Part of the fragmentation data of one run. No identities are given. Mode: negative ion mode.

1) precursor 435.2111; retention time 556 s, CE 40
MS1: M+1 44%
152.9963 ... 58 | 167.0890 ... 103 | 205.1612 ... 45 | 255.2345 ... 50 | 300.9793 ... 45 | 301.0114 ... 37
367.2169 ... 38 | 419.1827 ... 65 | 435.2099 ... 1000

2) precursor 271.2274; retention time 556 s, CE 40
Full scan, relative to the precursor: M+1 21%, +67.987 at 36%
59.0126 ... 338 | 181.8808 ... 55 | 202.9940 ... 78 | 204.9910 ... 133 | 223.0009 ... 79 | 225.2247 ... 89
230.9882 ... 109 | 250.9950 ... 113 | 271.2276 ... 1000

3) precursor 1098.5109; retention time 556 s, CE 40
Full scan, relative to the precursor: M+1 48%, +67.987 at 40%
104.0307 ... 208 | 112.9854 ... 378 | 143.8833 ... 208 | 300.9663 ... 455 | 301.0076 ... 1000 | 709.9858 ... 396

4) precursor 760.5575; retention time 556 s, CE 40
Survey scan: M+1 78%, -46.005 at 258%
66.0533 ... 136 | 183.0199 ... 170 | 300.9968 ... 1000 | 328.6658 ... 150 | 710.2068 ... 172

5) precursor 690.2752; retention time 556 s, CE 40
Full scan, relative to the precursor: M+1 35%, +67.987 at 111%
82.9977 ... 364 | 300.9586 ... 646 | 301.0052 ... 1000 | 439.5054 ... 393 | 500.5518 ... 371

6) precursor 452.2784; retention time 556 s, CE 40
78.9579 ... 114 | 112.9846 ... 154 | 140.0110 ... 35 | 152.9943 ... 20 | 180.9722 ... 31 | 196.0377 ... 80
214.0214 ... 121 | 248.9602 ... 73 | 255.2330 ... 1000 | 300.9879 ... 33 | 452.2786 ... 511

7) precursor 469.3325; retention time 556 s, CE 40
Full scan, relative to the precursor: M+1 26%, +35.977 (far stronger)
112.9843 ... 82 | 122.0365 ... 16 | 152.9964 ... 23 | 241.2168 ... 76 | 248.9614 ... 20 | 300.9691 ... 61
301.0122 ... 74 | 383.3365 ... 16 | 399.3333 ... 42 | 425.3493 ... 60 | 427.3264 ... 31 | 469.3324 ... 1000

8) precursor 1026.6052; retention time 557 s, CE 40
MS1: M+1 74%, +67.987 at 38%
78.9586 ... 66 | 119.1106 ... 73 | 131.0549 ... 89 | 152.9961 ... 88 | 214.1245 ... 1000 | 214.1496 ... 135
279.2363 ... 332 | 301.0029 ... 271 | 351.6516 ... 79 | 507.2700 ... 398 | 533.3288 ... 85 | 559.8561 ... 75
716.5302 ... 86 | 784.6368 ... 80

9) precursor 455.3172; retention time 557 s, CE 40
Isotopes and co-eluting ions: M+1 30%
55.9201 ... 53 | 107.0499 ... 111 | 109.0647 ... 535 | 112.9844 ... 367 | 114.9895 ... 115 | 180.9744 ... 76
236.8883 ... 41 | 248.9633 ... 72 | 300.9916 ... 708 | 301.2581 ... 140 | 353.2079 ... 55 | 455.3187 ... 1000

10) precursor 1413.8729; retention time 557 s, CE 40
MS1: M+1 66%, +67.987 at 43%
300.9985 ... 1000 | 340.3436 ... 117 | 414.7923 ... 133 | 709.9107 ... 380

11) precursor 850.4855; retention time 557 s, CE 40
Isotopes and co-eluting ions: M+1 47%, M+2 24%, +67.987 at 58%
210.2066 ... 160 | 300.9772 ... 1000 | 526.0620 ... 147 | 537.7471 ... 155 | 710.2122 ... 377

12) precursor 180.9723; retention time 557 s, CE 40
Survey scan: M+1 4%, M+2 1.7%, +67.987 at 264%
59.0126 ... 26 | 71.0127 ... 31 | 89.0233 ... 28 | 101.0233 ... 33 | 112.9845 ... 1000 | 149.0090 ... 51

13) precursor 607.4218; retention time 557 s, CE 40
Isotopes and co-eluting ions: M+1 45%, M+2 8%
262.8594 ... 294 | 300.9675 ... 734 | 301.0102 ... 1000 | 358.1523 ... 320 | 519.0416 ... 340 | 571.8960 ... 316
579.3541 ... 301

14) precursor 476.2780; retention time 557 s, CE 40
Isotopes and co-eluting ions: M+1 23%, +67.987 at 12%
52.9193 ... 52 | 78.9579 ... 662 | 96.9694 ... 56 | 144.8577 ... 31 | 152.9949 ... 176 | 171.0055 ... 179
191.8255 ... 32 | 196.0393 ... 38 | 210.0885 ... 27 | 217.9064 ... 46 | 217.9278 ... 222 | 279.2329 ... 587
300.9729 ... 29 | 301.0068 ... 33 | 448.9599 ... 31 | 476.2784 ... 1000

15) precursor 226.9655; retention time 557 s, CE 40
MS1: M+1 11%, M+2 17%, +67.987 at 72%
70.9982 ... 58 | 72.0876 ... 23 | 78.9585 ... 91 | 86.9934 ... 73 | 92.9954 ... 50 | 102.9886 ... 93
114.9877 ... 149 | 130.9826 ... 780 | 140.9955 ... 39 | 142.9912 ... 130 | 152.9946 ... 191 | 158.9778 ... 1000
159.0026 ... 26 | 163.0004 ... 104 | 178.9940 ... 109 | 179.0114 ... 26 | 181.0711 ... 47 | 187.0031 ... 23
206.9897 ... 90 | 207.0087 ... 46 | 210.9766 ... 84 | 217.2497 ... 205

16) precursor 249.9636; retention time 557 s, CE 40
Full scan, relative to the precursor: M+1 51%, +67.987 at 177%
61.9464 ... 37 | 112.9845 ... 972 | 113.9879 ... 1000 | 205.1617 ... 62 | 206.1652 ... 50

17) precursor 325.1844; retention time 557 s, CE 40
149.0974 ... 21 | 183.0117 ... 249 | 184.0215 ... 43 | 215.7563 ... 13 | 216.0129 ... 14 | 224.1788 ... 15
245.0074 ... 17 | 264.9938 ... 41 | 281.2905 ... 16 | 300.2876 ... 18 | 300.9893 ... 19 | 304.9946 ... 21
325.1843 ... 1000

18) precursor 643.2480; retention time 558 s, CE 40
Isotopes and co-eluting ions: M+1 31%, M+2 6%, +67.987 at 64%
78.9587 ... 125 | 84.9452 ... 137 | 104.9906 ... 135 | 152.9966 ... 441 | 279.2325 ... 935 | 300.9730 ... 542
301.0162 ... 256 | 507.2730 ... 1000

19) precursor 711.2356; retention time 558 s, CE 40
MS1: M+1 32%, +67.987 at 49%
78.9585 ... 135 | 86.0493 ... 130 | 152.9963 ... 257 | 267.3095 ... 142 | 279.2369 ... 530 | 290.8267 ... 144
300.9887 ... 1000 | 330.0837 ... 120 | 507.2808 ... 445 | 535.3954 ... 179 | 664.4026 ... 141

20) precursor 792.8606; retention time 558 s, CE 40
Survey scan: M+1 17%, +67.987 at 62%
168.0092 ... 103 | 184.9809 ... 110 | 216.2461 ... 1000 | 300.9991 ... 316 | 330.8137 ... 106 | 592.9624 ... 121
623.4621 ... 112

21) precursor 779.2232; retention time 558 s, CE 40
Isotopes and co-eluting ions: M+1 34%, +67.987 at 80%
68.9389 ... 125 | 244.1995 ... 169 | 279.2376 ... 287 | 300.9956 ... 1000 | 348.0747 ... 159 | 507.2744 ... 327
709.8399 ... 204

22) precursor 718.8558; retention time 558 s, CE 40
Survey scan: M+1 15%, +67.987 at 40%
81.1058 ... 312 | 109.1246 ... 300 | 174.9575 ... 354 | 282.2569 ... 440 | 300.9594 ... 354 | 301.0070 ... 1000
494.6970 ... 329

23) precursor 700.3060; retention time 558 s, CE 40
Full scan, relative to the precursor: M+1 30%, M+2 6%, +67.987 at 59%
112.9845 ... 1000 | 180.9733 ... 115 | 195.1557 ... 71 | 261.8380 ... 67 | 280.0076 ... 74 | 300.9826 ... 524
481.0324 ... 70 | 520.3901 ... 72 | 540.1769 ... 72 | 558.0740 ... 84 | 691.2266 ... 72

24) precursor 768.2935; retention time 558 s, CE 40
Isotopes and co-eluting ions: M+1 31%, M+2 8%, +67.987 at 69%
67.8931 ... 22 | 78.9578 ... 161 | 104.0867 ... 25 | 112.9844 ... 137 | 162.0790 ... 25 | 168.0444 ... 69
193.2085 ... 25 | 222.1520 ... 28 | 277.2215 ... 24 | 279.2329 ... 1000 | 280.2363 ... 480 | 281.2484 ... 513
300.9871 ... 182 | 710.0577 ... 52

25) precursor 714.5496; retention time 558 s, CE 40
59.0130 ... 38 | 78.9580 ... 121 | 140.0122 ... 53 | 152.9966 ... 45 | 255.2330 ... 794 | 279.2007 ... 31
279.2330 ... 1000 | 300.9959 ... 120 | 452.2796 ... 24 | 710.4351 ... 36

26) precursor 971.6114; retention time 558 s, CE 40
68.9495 ... 140 | 253.2377 ... 127 | 255.2368 ... 448 | 280.6956 ... 148 | 300.9825 ... 1000 | 452.2864 ... 554
709.9279 ... 281 | 713.1417 ... 146

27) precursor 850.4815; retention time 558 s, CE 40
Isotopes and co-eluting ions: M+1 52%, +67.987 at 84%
96.8761 ... 115 | 111.0420 ... 96 | 123.8605 ... 87 | 127.0129 ... 111 | 150.1746 ... 93 | 279.2360 ... 128
300.9881 ... 1000 | 710.2504 ... 286 | 767.7040 ... 108

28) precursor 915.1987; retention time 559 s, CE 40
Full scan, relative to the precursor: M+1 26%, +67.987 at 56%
108.9515 ... 335 | 178.0349 ... 275 | 178.8026 ... 259 | 279.2382 ... 348 | 300.9659 ... 1000 | 301.0196 ... 607
356.8406 ... 284 | 544.4642 ... 350

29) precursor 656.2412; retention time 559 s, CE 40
75.9838 ... 116 | 78.9586 ... 112 | 80.9281 ... 103 | 103.9048 ... 106 | 112.9855 ... 199 | 196.0394 ... 281
255.2332 ... 1000 | 300.9826 ... 903 | 329.9813 ... 115 | 452.2775 ... 851 | 520.2757 ... 336 | 579.2941 ... 130

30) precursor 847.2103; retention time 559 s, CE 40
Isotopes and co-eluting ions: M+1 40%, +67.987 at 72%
68.0374 ... 149 | 279.2367 ... 228 | 300.9656 ... 278 | 301.0072 ... 1000 | 514.5864 ... 174 | 710.4990 ... 282
710.6214 ... 361

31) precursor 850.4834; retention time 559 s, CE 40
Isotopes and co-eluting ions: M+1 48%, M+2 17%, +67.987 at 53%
122.9304 ... 159 | 156.8043 ... 146 | 159.1108 ... 133 | 300.9881 ... 1000 | 387.6704 ... 151 | 711.0239 ... 301

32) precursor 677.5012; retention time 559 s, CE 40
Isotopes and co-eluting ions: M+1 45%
129.1148 ... 238 | 151.8549 ... 212 | 191.9695 ... 227 | 279.2391 ... 260 | 300.9769 ... 1000 | 301.0179 ... 439

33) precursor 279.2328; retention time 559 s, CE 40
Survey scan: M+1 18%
259.0040 ... 7 | 279.2331 ... 1000

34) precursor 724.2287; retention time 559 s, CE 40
69.9866 ... 207 | 78.9586 ... 301 | 112.9857 ... 383 | 255.2361 ... 754 | 301.0060 ... 1000 | 381.2254 ... 188
452.2845 ... 266 | 487.3869 ... 218 | 520.2733 ... 418

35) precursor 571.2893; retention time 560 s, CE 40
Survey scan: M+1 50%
71.9800 ... 60 | 78.9579 ... 297 | 85.0155 ... 51 | 96.8901 ... 62 | 152.9948 ... 684 | 237.7674 ... 56
241.0154 ... 94 | 255.2326 ... 455 | 300.9690 ... 200 | 301.0123 ... 218 | 315.0545 ... 76 | 397.0398 ... 57
403.4652 ... 59 | 571.2883 ... 1000

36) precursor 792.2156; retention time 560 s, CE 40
78.9029 ... 67 | 292.9622 ... 74 | 300.9890 ... 1000 | 486.2294 ... 85 | 715.2344 ... 128 | 715.3879 ... 200

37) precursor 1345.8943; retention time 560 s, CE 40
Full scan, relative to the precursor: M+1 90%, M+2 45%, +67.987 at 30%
158.9970 ... 97 | 184.9762 ... 103 | 192.2354 ... 110 | 216.1594 ... 1000 | 273.8773 ... 106 | 279.2328 ... 354
300.9958 ... 330 | 489.2735 ... 111 | 504.3080 ... 267 | 766.5276 ... 188

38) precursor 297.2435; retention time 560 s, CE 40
57.0334 ... 26 | 59.0126 ... 172 | 64.9398 ... 28 | 72.0360 ... 26 | 92.9276 ... 49 | 132.9811 ... 78
149.0084 ... 208 | 158.9899 ... 32 | 160.9750 ... 194 | 173.0058 ... 27 | 183.0141 ... 30 | 188.9971 ... 38
194.1965 ... 27 | 216.9952 ... 35 | 223.0288 ... 28 | 225.2251 ... 80 | 228.9908 ... 66 | 248.9987 ... 39
256.9883 ... 137 | 264.9884 ... 109 | 276.9943 ... 112 | 279.2363 ... 31 | 281.0179 ... 45 | 297.2434 ... 1000

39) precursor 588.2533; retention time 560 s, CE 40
78.9585 ... 107 | 112.9845 ... 186 | 124.9096 ... 35 | 140.0126 ... 68 | 180.1732 ... 40 | 190.1488 ... 39
191.1209 ... 37 | 196.0398 ... 126 | 248.9637 ... 89 | 255.2330 ... 1000 | 300.9662 ... 71 | 301.0075 ... 161
316.9533 ... 53 | 452.2784 ... 854 | 520.2634 ... 321

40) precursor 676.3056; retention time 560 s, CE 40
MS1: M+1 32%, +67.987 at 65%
112.9844 ... 625 | 159.1319 ... 112 | 206.2060 ... 111 | 214.8607 ... 530 | 214.8874 ... 1000 | 250.2392 ... 126
300.9688 ... 228 | 301.0074 ... 194 | 544.0143 ... 130

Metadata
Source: Triticum aestivum
Acquired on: Thermo Q Exactive HF-X Orbitrap
This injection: method: negative polarity, C18; extract: 80% methanol; strain: Zhengmai 7698; material: grain; cultivar: ZM7698; chromatography: Reversed phase; Thermo Hypersil GOLD C18 (100 x 2.1mm, 1.9um)
Data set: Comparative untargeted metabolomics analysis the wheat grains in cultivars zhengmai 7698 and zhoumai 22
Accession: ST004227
